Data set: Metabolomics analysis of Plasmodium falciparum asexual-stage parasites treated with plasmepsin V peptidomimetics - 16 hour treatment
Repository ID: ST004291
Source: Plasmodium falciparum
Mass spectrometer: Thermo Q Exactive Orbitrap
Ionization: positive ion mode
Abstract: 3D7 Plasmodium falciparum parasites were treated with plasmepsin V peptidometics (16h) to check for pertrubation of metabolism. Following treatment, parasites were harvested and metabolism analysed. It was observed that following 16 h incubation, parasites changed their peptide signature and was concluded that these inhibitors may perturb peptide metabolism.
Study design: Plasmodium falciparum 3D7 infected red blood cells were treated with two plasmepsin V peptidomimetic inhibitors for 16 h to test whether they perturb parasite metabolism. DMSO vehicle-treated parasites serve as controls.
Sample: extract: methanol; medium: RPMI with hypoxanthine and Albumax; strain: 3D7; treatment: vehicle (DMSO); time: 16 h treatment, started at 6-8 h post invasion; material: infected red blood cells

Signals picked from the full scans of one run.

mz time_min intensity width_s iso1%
112.050 13.84 1.1e5 15 -
212.079 13.84 9.6e4 10 -
453.278 13.86 5.7e4 8 -
511.075 13.86 4.4e4 13 -
473.119 13.87 3.4e5 14 20
336.086 13.87 6.1e4 9 -
777.850 13.87 4.6e4 11 -
195.065 13.87 4.4e4 24 -
174.087 13.89 2.7e5 22 -
413.179 13.89 5.7e4 10 -
338.050 13.89 4.3e4 15 -
714.065 13.91 7.5e4 12 -
241.092 13.92 5.8e4 6 -
446.054 13.92 4.8e4 5 -
722.530 13.92 4.4e4 8 -
350.101 13.92 4.0e4 10 -
885.533 13.94 4.7e4 9 -
724.528 13.94 4.6e4 7 -
186.828 13.94 3.4e4 10 -
187.060 13.95 2.8e5 16 -
286.149 13.95 1.1e5 25 -
719.057 13.95 1.0e5 17 -
251.164 13.95 6.0e4 5 -
218.110 13.95 5.9e4 6 -
732.995 13.95 5.5e4 7 -
284.222 13.95 4.9e4 9 -
230.079 13.95 4.8e4 8 -
562.524 13.95 4.6e4 7 46
384.149 13.97 2.6e5 23 15
717.059 13.97 1.9e5 18 -
709.071 13.97 1.8e5 23 -
302.564 13.97 9.2e4 9 -
188.115 13.97 7.0e4 4 -
213.177 13.97 5.5e4 13 -
261.144 13.97 5.4e4 14 -
200.103 13.97 4.0e4 10 -
679.568 13.97 3.4e4 6 -
169.049 13.99 1.5e5 13 -
114.893 13.99 1.5e5 34 -
330.139 13.99 1.4e5 10 -
290.080 13.99 1.3e5 10 -
240.108 14.00 2.5e5 16 -
737.989 14.00 1.6e5 19 -
100.112 14.00 9.7e4 9 -
383.217 14.00 7.6e4 9 -
199.169 14.00 5.9e4 6 -
669.177 14.00 3.6e4 22 -
715.062 14.02 3.4e5 20 -
733.995 14.02 2.5e5 23 25
171.149 14.02 1.1e5 11 -
413.790 14.02 8.6e4 10 -
340.047 14.02 7.9e4 4 -
731.997 14.03 2.0e5 23 -
162.022 14.03 9.6e4 7 -
163.060 14.03 7.5e4 7 -
212.129 14.03 5.1e4 8 -
134.069 14.05 2.1e5 10 -
756.920 14.05 1.4e5 10 -
729.999 14.05 1.1e5 19 -
359.236 14.05 8.9e4 5 -
203.053 14.06 1.9e5 12 -
281.045 14.06 1.4e5 4 -
340.216 14.06 1.3e5 204 -
114.055 14.06 1.2e5 13 -
351.069 14.06 9.4e4 13 -
343.152 14.06 9.2e4 7 -
754.922 14.08 2.0e5 8 -
291.064 14.08 1.6e5 9 -
145.049 14.08 1.4e5 8 -
372.149 14.08 1.4e5 8 -
349.765 14.08 1.0e5 13 -
127.039 14.08 6.0e4 8 -
149.063 14.08 4.5e4 9 -
170.021 14.09 2.4e5 11 -
491.299 14.09 1.2e5 7 -
422.105 14.11 2.8e5 34 -
235.021 14.11 2.1e5 10 -
262.085 14.11 1.7e5 7 -
233.059 14.13 2.7e5 13 -
179.048 14.13 2.5e5 17 -
777.848 14.13 6.6e4 7 -
308.053 14.14 3.1e5 12 -
368.028 14.14 1.7e5 7 -
386.000 14.14 1.4e5 14 -
519.178 14.16 1.0e5 7 -
479.915 14.16 7.7e4 10 -
766.992 14.17 3.0e5 8 -
810.579 14.17 1.7e5 8 -
717.464 14.17 7.0e4 7 -
691.084 14.19 3.1e5 9 -
615.173 14.19 3.0e5 8 -
413.288 14.19 2.6e5 5 -
330.072 14.19 2.4e5 15 -
423.956 14.19 2.3e5 12 -
653.129 14.19 2.2e5 9 -
277.229 14.19 2.0e5 54 -
90.052 14.19 1.0e5 12 -
439.160 14.20 3.3e5 8 -
132.041 14.20 2.6e5 9 -
405.984 14.23 2.3e5 17 -
584.411 14.25 2.6e5 8 -
115.050 14.25 1.9e5 10 -
112.896 14.27 3.0e5 32 -
497.888 14.27 2.2e5 10 -
569.822 14.27 8.9e4 7 -
92.044 14.27 6.8e4 8 -
495.890 14.28 3.2e5 11 -
331.755 14.28 2.5e5 8 -
318.111 14.30 2.1e5 22 -
158.021 14.31 1.3e5 8 -
227.677 14.33 2.4e5 10 -
133.092 14.33 1.3e5 9 -
349.264 14.34 2.1e5 18 -
244.202 14.34 1.3e5 40 -
308.072 14.34 7.1e4 6 -
195.977 14.38 1.3e5 9 -
302.565 14.38 1.2e5 11 -
340.226 14.38 8.3e4 14 -
253.110 14.39 1.3e5 11 -
100.112 14.39 1.1e5 20 -
222.029 14.41 3.2e5 14 -
157.074 14.41 1.9e5 17 -
314.787 14.41 1.6e5 12 -
156.063 14.41 9.3e4 12 -
151.096 14.41 6.4e4 8 -
160.901 14.42 1.3e5 17 -
195.036 14.42 7.6e4 14 -
423.110 14.42 7.2e4 5 -
340.830 14.42 6.1e4 6 -
216.868 14.42 3.7e4 10 -
158.154 14.42 3.3e4 11 -
616.176 14.44 1.7e5 28 -
384.149 14.44 1.1e5 20 -
250.118 14.44 9.2e4 10 -
342.265 14.44 6.0e4 5 -
323.090 14.44 5.5e4 10 -
250.188 14.44 5.5e4 19 -
366.137 14.44 5.5e4 11 -
146.165 14.44 4.3e4 10 -
340.216 14.46 1.2e5 15 -
104.071 14.46 9.3e4 6 -
348.070 14.46 5.2e4 11 -
215.094 14.46 3.4e4 12 -
195.122 14.47 9.7e4 13 -
158.081 14.47 7.8e4 10 -
212.131 14.47 6.9e4 6 -
175.119 14.47 6.3e4 18 -
245.186 14.47 5.4e4 18 -
88.076 14.47 4.6e4 42 -
306.129 14.49 9.6e4 7 -
761.706 14.49 6.8e4 7 -
194.085 14.49 6.1e4 6 -
189.123 14.49 5.9e4 12 -
247.166 14.49 5.8e4 7 -
470.143 14.50 1.2e5 14 -
276.196 14.50 6.9e4 15 -
763.706 14.50 5.9e4 5 -
245.954 14.50 5.7e4 14 -
249.108 14.52 1.6e5 13 -
617.178 14.52 8.3e4 14 -
209.068 14.52 7.9e4 16 -
268.104 14.52 7.8e4 5 -
301.920 14.52 6.0e4 11 -
173.081 14.52 3.5e4 16 -
214.100 14.54 1.1e5 20 -
361.884 14.54 1.1e5 17 -
309.058 14.54 9.0e4 10 -
430.962 14.54 7.5e4 12 -
351.069 14.54 7.3e4 6 -
127.032 14.54 6.6e4 6 -
187.109 14.54 6.1e4 6 -
400.244 14.54 5.0e4 23 -
148.048 14.55 3.2e5 14 -
258.118 14.55 1.1e5 17 -
148.109 14.55 9.3e4 8 -
212.074 14.55 9.1e4 14 -
229.181 14.55 7.2e4 6 -
329.005 14.55 5.4e4 15 -
340.313 14.55 5.2e4 7 -
682.517 14.55 3.5e4 8 -
323.144 14.57 1.3e5 14 -
371.025 14.57 1.1e5 9 -
156.102 14.57 1.0e5 5 -
235.117 14.57 1.0e5 11 -
300.204 14.57 9.7e4 11 -
784.758 14.57 9.6e4 11 -
251.164 14.57 8.3e4 20 -
319.893 14.57 6.9e4 12 -
361.100 14.57 6.7e4 9 -
384.114 14.57 6.5e4 8 -
131.034 14.57 4.6e4 12 -
408.981 14.58 2.7e5 12 11
461.840 14.58 9.8e4 12 -
815.697 14.58 8.8e4 15 -
280.051 14.58 6.7e4 5 -
149.058 14.60 1.9e5 14 -
484.892 14.60 1.9e5 14 -
167.034 14.60 1.5e5 25 -
631.944 14.60 1.2e5 11 -
584.848 14.60 9.3e4 13 -
359.148 14.60 7.5e4 10 -
671.899 14.60 5.4e4 5 -
633.942 14.60 3.9e4 7 -
148.070 14.61 1.8e5 12 -
192.138 14.61 1.4e5 29 -
669.899 14.61 1.3e5 10 -
697.538 14.61 1.1e5 12 -
486.891 14.61 8.8e4 7 -
707.855 14.61 8.5e4 10 -
561.796 14.61 8.1e4 10 -
218.110 14.61 6.1e4 9 -
317.894 14.63 2.5e5 18 -
225.970 14.63 1.6e5 12 -
399.839 14.63 1.1e5 9 -
232.101 14.63 3.7e4 12 -
813.682 14.63 3.6e4 12 -
684.803 14.65 1.2e5 13 -
499.795 14.65 8.0e4 7 -
177.091 14.65 3.5e4 18 -
131.047 14.66 7.0e4 9 -
807.811 14.66 6.8e4 9 -
239.138 14.66 6.5e4 5 -
199.100 14.68 1.3e5 9 -
168.005 14.68 1.3e5 10 -
784.759 14.68 1.1e5 5 -
413.789 14.68 9.8e4 15 -
310.113 14.68 9.7e4 11 -
686.801 14.68 7.9e4 10 -
185.025 14.68 7.0e4 5 -
383.216 14.68 4.2e4 20 -
224.975 14.68 3.4e4 12 -
274.103 14.69 3.3e5 14 -
221.024 14.69 3.2e5 35 -
130.030 14.69 2.3e5 7 -
335.063 14.69 1.8e5 13 -
661.751 14.69 1.2e5 10 -
340.329 14.69 9.8e4 7 -
663.750 14.69 4.1e4 10 -
340.216 14.71 1.4e5 8 -
222.112 14.71 5.7e4 12 -
277.730 14.71 3.8e4 6 -
331.755 14.72 1.5e5 18 -
190.119 14.72 1.0e5 13 -
264.119 14.74 1.1e5 4 -
761.706 14.74 8.7e4 6 -
130.041 14.76 2.5e5 12 -
343.305 14.76 1.3e5 8 -
422.900 14.76 4.9e4 12 -
234.133 14.77 2.1e5 350 -
144.982 14.77 1.9e5 27 -
131.047 14.77 1.3e5 12 -
160.901 14.77 1.1e5 6 -
85.048 14.77 1.1e5 12 -
130.087 14.77 1.0e5 14 -
209.165 14.77 1.0e5 23 -
171.076 14.77 9.5e4 9 -
599.401 14.77 5.4e4 14 -
409.153 14.79 1.5e5 19 -
224.986 14.79 1.3e5 9 -
472.376 14.79 8.9e4 9 -
167.022 14.80 3.0e5 18 -
100.112 14.80 1.2e5 5 -
293.145 14.80 1.1e5 7 -
187.038 14.80 4.4e4 6 -
358.164 14.82 1.4e5 12 -
360.899 14.82 5.0e4 7 -
578.697 14.82 4.7e4 4 -
298.813 14.82 4.1e4 11 -
260.944 14.83 1.8e5 12 -
130.090 14.83 1.1e5 14 -
349.766 14.83 8.1e4 13 -
147.125 14.85 3.1e5 13 -
130.036 14.85 1.8e5 15 -
131.047 14.85 1.1e5 10 -
176.868 14.85 5.3e4 16 -
382.127 14.87 2.1e5 14 -
322.944 14.87 4.4e4 12 -
112.087 14.87 3.7e4 18 -
340.338 14.88 1.0e5 17 -
285.241 14.88 8.8e4 11 -
434.075 14.88 8.6e4 9 -
649.734 14.90 8.7e4 8 -
247.166 14.91 7.6e4 5 -
209.956 14.93 3.1e5 14 -
340.216 14.93 1.2e5 344 -
116.034 14.93 1.1e5 23 -
303.879 14.93 1.1e5 13 -
248.932 14.93 1.1e5 11 -
747.691 14.93 9.1e4 13 -
300.204 14.93 7.9e4 9 -
740.653 14.93 7.0e4 9 -
284.222 14.93 5.9e4 13 -
173.021 14.95 3.3e5 13 -
118.086 14.95 2.4e5 74 -
247.912 14.95 2.3e5 13 -
110.071 14.95 1.2e5 34 -
210.977 14.95 1.2e5 9 -
288.119 14.95 9.3e4 9 -
373.233 14.95 9.3e4 14 -
647.735 14.95 8.6e4 10 -
447.825 14.95 8.5e4 10 -
232.598 14.95 7.3e4 10 -
309.912 14.95 6.7e4 12 -
245.186 14.95 6.4e4 18 -
128.070 14.95 6.0e4 10 -
132.102 14.95 5.3e4 7 -
130.966 14.95 5.1e4 6 -
385.823 14.96 6.9e4 13 -
212.074 14.96 6.8e4 37 -
847.644 14.96 6.4e4 10 -
211.954 14.96 6.3e4 8 -
452.358 14.96 5.9e4 17 -
172.000 14.98 1.7e5 10 -
431.072 14.98 8.9e4 13 -
815.697 14.98 5.8e4 39 -
90.055 14.98 5.7e4 7 -
849.646 14.98 5.3e4 13 -
462.349 14.98 4.7e4 12 -
96.928 14.99 1.4e5 25 -
222.112 14.99 6.1e4 5 -
547.779 14.99 5.0e4 7 -
249.910 14.99 4.8e4 8 -
286.888 15.01 8.0e4 11 -
285.155 15.01 7.5e4 12 -
749.691 15.01 4.8e4 8 -
472.322 15.01 3.6e4 9 -
104.070 15.03 1.4e5 19 -
88.039 15.03 5.3e4 12 -
203.114 15.03 5.3e4 11 -
340.315 15.03 5.0e4 7 -
280.150 15.03 4.5e4 7 -
147.055 15.04 1.1e5 4 -
188.103 15.04 5.8e4 8 -
212.058 15.04 5.7e4 14 -
238.092 15.04 5.6e4 8 -
617.178 15.04 5.2e4 28 -
227.152 15.04 4.8e4 11 -
649.737 15.04 4.0e4 6 -
327.008 15.06 4.9e4 10 -
375.198 15.07 5.7e4 12 -
118.122 15.09 5.0e4 12 -
599.401 15.09 5.0e4 9 -
707.654 15.09 4.7e4 7 -
157.170 15.09 4.7e4 34 -
858.588 15.11 4.0e4 13 -
739.656 15.11 3.6e4 20 -
150.027 15.12 5.5e4 8 -
133.079 15.12 4.8e4 7 -
807.610 15.12 4.6e4 15 -
199.169 15.12 4.0e4 11 -
857.588 15.12 3.8e4 8 -
383.217 15.12 3.6e4 9 -
308.928 15.12 3.5e4 9 -
959.543 15.12 3.5e4 11 -
258.118 15.14 8.8e4 12 -
708.752 15.14 5.1e4 13 -
329.005 15.14 5.1e4 32 -
212.087 15.15 9.5e4 9 -
146.165 15.15 6.5e4 14 -
808.609 15.15 5.6e4 6 -
408.885 15.15 5.3e4 11 -
173.081 15.15 4.6e4 15 -
212.079 15.15 4.3e4 25 -
626.676 15.15 4.3e4 9 -
516.697 15.15 3.9e4 8 -
310.086 15.15 3.8e4 12 -
231.123 15.15 3.7e4 5 -
279.047 15.17 2.6e5 25 -
87.055 15.17 1.6e5 12 -
229.088 15.17 1.3e5 12 29
246.928 15.17 1.2e5 13 -
318.176 15.17 5.5e4 12 -
658.677 15.17 5.0e4 18 -
212.044 15.17 3.6e4 11 -
249.054 15.19 1.5e5 14 -
758.631 15.19 6.7e4 16 -
346.884 15.19 5.6e4 12 -
205.082 15.19 4.8e4 7 -
927.542 15.19 3.8e4 10 -
215.094 15.19 3.7e4 8 -
159.117 15.19 3.7e4 5 -
693.703 15.19 3.5e4 5 -
134.058 15.19 3.3e4 11 -
859.585 15.20 3.5e4 8 -
1078.474 15.20 3.4e4 8 -
243.107 15.22 1.1e5 14 -
457.168 15.22 7.8e4 16 -
287.009 15.22 5.4e4 15 -
221.042 15.22 4.8e4 7 -
227.152 15.22 4.3e4 8 -
827.586 15.22 4.1e4 12 -
126.022 15.22 3.3e4 12 -
777.611 15.23 6.3e4 11 -
210.970 15.23 6.1e4 12 -
608.087 15.23 5.3e4 8 -
304.248 15.23 3.6e4 7 -
348.070 15.23 3.5e4 20 -
227.130 15.23 3.5e4 6 -
227.213 15.23 3.4e4 7 -
257.151 15.23 3.4e4 5 -
